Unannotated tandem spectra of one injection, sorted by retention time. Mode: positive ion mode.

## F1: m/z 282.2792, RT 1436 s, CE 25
#mz,RA
282.2787,100.0
247.2432,35.6
182.5031,28.0
116.0951,24.4
111.4485,24.6
105.8057,21.4
97.4846,71.3

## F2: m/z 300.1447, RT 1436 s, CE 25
#mz,RA
300.1445,100.0
182.4410,7.1
129.5451,7.5
101.0606,7.5
100.7899,7.4
97.4810,10.3
83.9170,6.4

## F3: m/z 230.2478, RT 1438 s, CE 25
#mz,RA
230.2481,100.0
167.9956,7.1
119.1243,8.7

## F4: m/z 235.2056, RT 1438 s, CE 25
#mz,RA
235.2049,100.0
217.1944,49.1
177.8147,38.7
81.9016,35.9
79.9669,43.0

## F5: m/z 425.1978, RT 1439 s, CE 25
#mz,RA
395.1122,43.4
287.2980,40.1
286.0641,39.9
285.8327,35.3
220.9350,90.9
90.9769,54.1
88.1127,100.0
76.0119,37.7

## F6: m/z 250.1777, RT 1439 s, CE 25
#mz,RA
250.1782,100.0
193.9912,9.0
164.9309,12.0
154.9546,7.7
150.8137,7.2
81.9248,7.8
81.9201,7.0

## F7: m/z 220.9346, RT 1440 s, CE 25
#mz,RA
151.5511,7.6
150.7923,7.6
129.1651,7.9
110.3143,7.4
97.4813,12.4
90.9771,100.0
85.7394,8.5

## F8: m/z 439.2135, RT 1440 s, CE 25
#mz,RA
336.9675,5.3
271.7938,5.0
102.1284,100.0
88.1127,35.7

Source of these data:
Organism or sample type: Homo sapiens
Acquired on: Thermo Q Exactive Orbitrap
Genotype: STBD1 knockdown (shSTBD1)
Extract: methanol-chloroform lipid extraction
Method: positive ion mode
Material: renal cancer cells
Medium: DMEM with 10% fetal bovine serum
Strain: RCC4
Data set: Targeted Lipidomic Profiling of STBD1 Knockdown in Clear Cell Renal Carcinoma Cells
